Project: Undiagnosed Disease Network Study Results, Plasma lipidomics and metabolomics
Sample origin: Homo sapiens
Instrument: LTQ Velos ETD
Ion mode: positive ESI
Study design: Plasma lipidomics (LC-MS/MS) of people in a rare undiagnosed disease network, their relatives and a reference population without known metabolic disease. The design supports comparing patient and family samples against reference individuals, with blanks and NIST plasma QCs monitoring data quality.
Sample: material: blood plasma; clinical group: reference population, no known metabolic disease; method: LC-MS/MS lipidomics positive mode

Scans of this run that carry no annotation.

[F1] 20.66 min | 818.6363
BEGIN PEAKS
183.996 = 42%
504.367 = 48%
505.369 = 28%
506.446 = 31%
507.400 = 21%
526.375 = 25%
676.164 = 90%
677.168 = 100%
759.676 = 37%
760.719 = 27%
END PEAKS

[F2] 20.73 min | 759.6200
BEGIN PEAKS
184.057 = 100%
185.059 = 23%
186.114 = 14%
741.070 = 2%
741.731 = 20%
END PEAKS

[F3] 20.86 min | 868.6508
BEGIN PEAKS
502.409 = 12%
504.501 = 3%
506.517 = 7%
584.493 = 5%
808.783 = 22%
809.622 = 22%
810.684 = 100%
811.293 = 3%
832.798 = 4%
850.688 = 3%
END PEAKS

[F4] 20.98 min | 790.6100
BEGIN PEAKS
125.000 = 3%
184.073 = 100%
185.077 = 39%
186.077 = 40%
187.081 = 9%
END PEAKS

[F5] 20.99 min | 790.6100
BEGIN PEAKS
184.023 = 100%
185.038 = 42%
186.048 = 43%
187.037 = 8%
526.434 = 2%
END PEAKS

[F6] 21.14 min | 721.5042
BEGIN PEAKS
95.885 = 4%
184.073 = 100%
185.076 = 12%
280.298 = 12%
281.303 = 12%
495.264 = 7%
528.406 = 3%
551.328 = 17%
607.385 = 4%
617.613 = 3%
END PEAKS

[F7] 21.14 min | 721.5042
BEGIN PEAKS
184.085 = 100%
185.122 = 12%
591.493 = 10%
596.755 = 15%
597.682 = 23%
633.294 = 8%
661.512 = 29%
663.571 = 23%
702.619 = 10%
703.641 = 22%
END PEAKS

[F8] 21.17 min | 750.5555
BEGIN PEAKS
146.982 = 13%
184.073 = 100%
185.077 = 24%
186.077 = 10%
361.273 = 4%
387.288 = 6%
604.540 = 4%
626.518 = 6%
END PEAKS

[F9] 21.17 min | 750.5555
BEGIN PEAKS
184.080 = 100%
185.157 = 20%
364.348 = 17%
390.293 = 23%
392.314 = 10%
625.599 = 92%
626.610 = 71%
706.615 = 9%
707.574 = 10%
732.697 = 10%
END PEAKS

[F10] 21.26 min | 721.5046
BEGIN PEAKS
184.073 = 100%
185.077 = 27%
186.077 = 18%
END PEAKS

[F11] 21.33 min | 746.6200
BEGIN PEAKS
184.122 = 100%
185.039 = 10%
603.686 = 3%
604.677 = 18%
605.632 = 23%
727.707 = 7%
728.734 = 5%
END PEAKS

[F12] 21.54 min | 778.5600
BEGIN PEAKS
385.329 = 20%
386.300 = 34%
387.314 = 18%
390.368 = 15%
392.316 = 78%
393.330 = 100%
394.340 = 41%
637.743 = 5%
759.643 = 25%
760.706 = 36%
END PEAKS

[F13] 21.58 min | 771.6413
BEGIN PEAKS
184.067 = 100%
185.073 = 3%
367.236 = 3%
710.710 = 4%
711.641 = 24%
712.632 = 5%
753.703 = 13%
END PEAKS

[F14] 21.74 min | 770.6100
BEGIN PEAKS
184.069 = 88%
364.288 = 3%
407.318 = 3%
502.367 = 10%
508.393 = 2%
629.576 = 100%
710.592 = 10%
711.581 = 3%
END PEAKS

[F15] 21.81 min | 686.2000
BEGIN PEAKS
149.045 = 65%
221.084 = 70%
225.043 = 56%
341.017 = 88%
343.015 = 86%
355.070 = 67%
357.067 = 68%
359.028 = 95%
360.028 = 52%
361.026 = 100%
END PEAKS

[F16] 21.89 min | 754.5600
BEGIN PEAKS
361.316 = 18%
362.330 = 26%
363.298 = 15%
392.329 = 77%
393.340 = 100%
394.315 = 46%
735.644 = 23%
736.645 = 37%
END PEAKS

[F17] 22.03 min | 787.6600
BEGIN PEAKS
184.087 = 100%
185.070 = 23%
186.071 = 5%
768.832 = 5%
769.764 = 14%
END PEAKS

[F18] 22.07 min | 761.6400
BEGIN PEAKS
184.127 = 100%
185.058 = 25%
186.071 = 9%
742.739 = 7%
743.763 = 17%
END PEAKS

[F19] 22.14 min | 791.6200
BEGIN PEAKS
125.000 = 3%
184.073 = 100%
185.077 = 27%
186.077 = 15%
END PEAKS

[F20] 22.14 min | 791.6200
BEGIN PEAKS
184.040 = 100%
185.053 = 26%
186.075 = 11%
762.139 = 4%
END PEAKS

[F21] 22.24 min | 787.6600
BEGIN PEAKS
184.076 = 100%
185.059 = 22%
186.127 = 6%
768.797 = 8%
769.819 = 17%
END PEAKS

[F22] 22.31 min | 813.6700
BEGIN PEAKS
184.065 = 100%
185.095 = 18%
186.059 = 4%
794.801 = 16%
795.893 = 13%
END PEAKS

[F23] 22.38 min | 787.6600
BEGIN PEAKS
184.064 = 100%
185.070 = 19%
186.074 = 4%
768.708 = 11%
769.827 = 11%
END PEAKS

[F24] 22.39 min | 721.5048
BEGIN PEAKS
184.073 = 100%
185.077 = 14%
239.238 = 5%
255.232 = 6%
283.262 = 9%
416.307 = 27%
416.808 = 9%
425.310 = 73%
425.813 = 26%
580.538 = 23%
END PEAKS

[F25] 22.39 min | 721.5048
BEGIN PEAKS
184.039 = 27%
425.427 = 100%
465.475 = 7%
579.622 = 8%
580.604 = 65%
597.515 = 11%
661.516 = 11%
663.403 = 7%
703.431 = 29%
704.319 = 9%
END PEAKS

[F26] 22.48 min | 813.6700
BEGIN PEAKS
184.051 = 100%
185.060 = 20%
186.087 = 5%
753.678 = 7%
754.720 = 2%
794.762 = 13%
795.809 = 15%
END PEAKS

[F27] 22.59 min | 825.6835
BEGIN PEAKS
184.080 = 100%
642.683 = 3%
765.715 = 16%
766.691 = 27%
795.566 = 4%
796.499 = 3%
807.815 = 22%
END PEAKS

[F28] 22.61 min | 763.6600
BEGIN PEAKS
146.982 = 7%
184.073 = 100%
185.077 = 21%
186.077 = 8%
638.584 = 37%
639.587 = 41%
END PEAKS

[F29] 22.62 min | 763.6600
BEGIN PEAKS
184.029 = 30%
185.083 = 7%
638.730 = 100%
639.695 = 86%
745.726 = 3%
END PEAKS

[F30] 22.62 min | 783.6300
BEGIN PEAKS
146.982 = 11%
184.073 = 16%
185.077 = 2%
198.089 = 3%
578.587 = 3%
600.568 = 59%
724.560 = 100%
783.635 = 25%
END PEAKS

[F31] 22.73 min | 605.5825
BEGIN PEAKS
299.290 = 61%
345.394 = 3%
346.360 = 53%
569.704 = 5%
570.627 = 76%
588.569 = 100%
END PEAKS

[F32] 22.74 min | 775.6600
BEGIN PEAKS
184.076 = 100%
185.056 = 18%
186.044 = 3%
198.075 = 20%
756.741 = 17%
757.785 = 6%
END PEAKS

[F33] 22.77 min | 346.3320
BEGIN PEAKS
81.085 = 10%
83.096 = 7%
95.114 = 10%
97.117 = 8%
121.079 = 21%
135.119 = 22%
149.149 = 14%
254.311 = 47%
271.301 = 11%
272.301 = 100%
END PEAKS

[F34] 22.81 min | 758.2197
BEGIN PEAKS
149.045 = 76%
184.073 = 98%
221.084 = 54%
225.043 = 36%
281.051 = 100%
299.061 = 100%
341.017 = 69%
355.070 = 52%
359.028 = 73%
415.036 = 71%
END PEAKS

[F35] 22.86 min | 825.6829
BEGIN PEAKS
184.097 = 100%
198.128 = 17%
642.850 = 2%
764.800 = 5%
765.744 = 26%
766.735 = 43%
796.182 = 6%
796.830 = 4%
807.800 = 29%
END PEAKS

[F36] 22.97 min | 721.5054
BEGIN PEAKS
184.136 = 25%
591.555 = 28%
597.562 = 35%
661.547 = 73%
663.491 = 22%
685.657 = 24%
694.778 = 24%
702.749 = 44%
703.650 = 100%
704.697 = 36%
END PEAKS

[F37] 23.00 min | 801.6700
BEGIN PEAKS
184.041 = 100%
185.029 = 13%
186.048 = 2%
198.071 = 3%
782.760 = 11%
783.791 = 8%
END PEAKS

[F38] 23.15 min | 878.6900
BEGIN PEAKS
184.022 = 100%
185.050 = 22%
186.127 = 4%
694.621 = 8%
695.773 = 8%
818.704 = 4%
819.719 = 5%
848.540 = 3%
860.842 = 7%
861.821 = 3%
END PEAKS

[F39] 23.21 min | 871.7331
BEGIN PEAKS
604.190 = 5%
633.492 = 10%
687.589 = 9%
688.657 = 100%
689.667 = 5%
811.900 = 10%
812.623 = 49%
813.643 = 8%
853.891 = 13%
871.736 = 43%
END PEAKS

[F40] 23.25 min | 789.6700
BEGIN PEAKS
184.079 = 100%
185.014 = 16%
186.027 = 2%
770.713 = 17%
771.720 = 6%
END PEAKS

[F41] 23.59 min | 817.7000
BEGIN PEAKS
184.094 = 100%
185.099 = 24%
186.060 = 9%
760.763 = 2%
761.812 = 20%
799.826 = 15%
END PEAKS

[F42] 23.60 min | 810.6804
BEGIN PEAKS
125.000 = 3%
146.982 = 11%
184.073 = 100%
198.089 = 5%
626.583 = 40%
627.588 = 28%
750.577 = 13%
751.580 = 9%
END PEAKS

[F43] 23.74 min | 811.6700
BEGIN PEAKS
146.982 = 11%
184.073 = 43%
185.076 = 2%
198.089 = 2%
606.618 = 3%
627.587 = 3%
628.599 = 62%
751.577 = 4%
752.592 = 100%
811.665 = 25%
END PEAKS

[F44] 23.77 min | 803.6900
BEGIN PEAKS
184.085 = 100%
185.030 = 16%
186.044 = 2%
784.723 = 19%
785.734 = 7%
END PEAKS

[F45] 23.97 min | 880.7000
BEGIN PEAKS
184.012 = 100%
185.067 = 19%
186.139 = 3%
592.491 = 2%
593.554 = 4%
820.752 = 7%
821.726 = 4%
837.771 = 2%
862.751 = 2%
END PEAKS

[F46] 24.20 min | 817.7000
BEGIN PEAKS
184.159 = 100%
185.032 = 19%
186.054 = 4%
798.849 = 18%
799.829 = 13%
END PEAKS

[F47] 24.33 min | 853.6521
BEGIN PEAKS
162.955 = 100%
184.073 = 32%
185.077 = 3%
614.622 = 3%
632.633 = 3%
670.587 = 8%
794.581 = 56%
END PEAKS

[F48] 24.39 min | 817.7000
BEGIN PEAKS
184.073 = 100%
185.067 = 26%
186.035 = 9%
799.713 = 30%
END PEAKS

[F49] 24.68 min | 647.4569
BEGIN PEAKS
147.117 = 1%
189.164 = 1%
291.115 = 1%
347.177 = 4%
385.229 = 1%
403.240 = 1%
441.292 = 12%
442.295 = 2%
591.396 = 3%
647.459 = 100%
END PEAKS

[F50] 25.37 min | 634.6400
BEGIN PEAKS
252.269 = 11%
253.272 = 12%
264.268 = 81%
265.271 = 100%
266.274 = 28%
282.279 = 21%
283.282 = 25%
284.284 = 7%
616.635 = 10%
634.642 = 4%
END PEAKS

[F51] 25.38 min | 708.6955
BEGIN PEAKS
578.443 = 9%
632.691 = 57%
648.439 = 13%
650.667 = 82%
662.748 = 13%
663.534 = 100%
673.534 = 12%
689.688 = 10%
690.687 = 82%
691.611 = 26%
END PEAKS

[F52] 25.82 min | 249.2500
BEGIN PEAKS
118.152 = 29%
132.133 = 100%
187.238 = 2%
189.187 = 3%
203.253 = 2%
231.150 = 14%
END PEAKS

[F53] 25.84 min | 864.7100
BEGIN PEAKS
519.518 = 100%
543.509 = 35%
545.530 = 18%
565.531 = 12%
567.503 = 15%
591.568 = 7%
621.583 = 7%
623.561 = 18%
647.589 = 19%
847.724 = 68%
END PEAKS

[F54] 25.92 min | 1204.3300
BEGIN PEAKS
281.020 = 45%
341.043 = 46%
355.172 = 79%
356.135 = 29%
429.056 = 100%
430.113 = 64%
431.148 = 54%
503.120 = 55%
504.159 = 26%
1187.370 = 35%
END PEAKS

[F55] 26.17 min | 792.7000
BEGIN PEAKS
492.458 = 43%
493.468 = 55%
494.475 = 73%
495.452 = 45%
520.483 = 29%
574.550 = 32%
602.586 = 42%
603.659 = 43%
774.791 = 49%
775.751 = 100%
END PEAKS

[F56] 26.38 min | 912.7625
BEGIN PEAKS
599.658 = 3%
601.593 = 100%
602.312 = 2%
613.538 = 4%
615.587 = 3%
877.871 = 4%
895.785 = 62%
END PEAKS

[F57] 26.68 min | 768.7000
BEGIN PEAKS
467.452 = 35%
468.455 = 87%
469.455 = 62%
494.480 = 29%
495.491 = 38%
523.577 = 35%
550.560 = 40%
551.549 = 50%
579.558 = 40%
750.830 = 100%
END PEAKS

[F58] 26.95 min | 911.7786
BEGIN PEAKS
151.186 = 25%
291.231 = 100%
555.785 = 25%
836.279 = 24%
END PEAKS

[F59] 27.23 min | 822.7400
BEGIN PEAKS
521.596 = 39%
522.571 = 100%
523.559 = 96%
524.555 = 39%
525.555 = 35%
549.584 = 35%
576.618 = 28%
577.600 = 36%
605.635 = 35%
805.849 = 42%
END PEAKS

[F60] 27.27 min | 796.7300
BEGIN PEAKS
495.553 = 48%
496.530 = 100%
497.501 = 59%
522.534 = 49%
523.546 = 45%
577.598 = 18%
578.613 = 66%
579.611 = 52%
778.780 = 21%
779.836 = 20%
END PEAKS
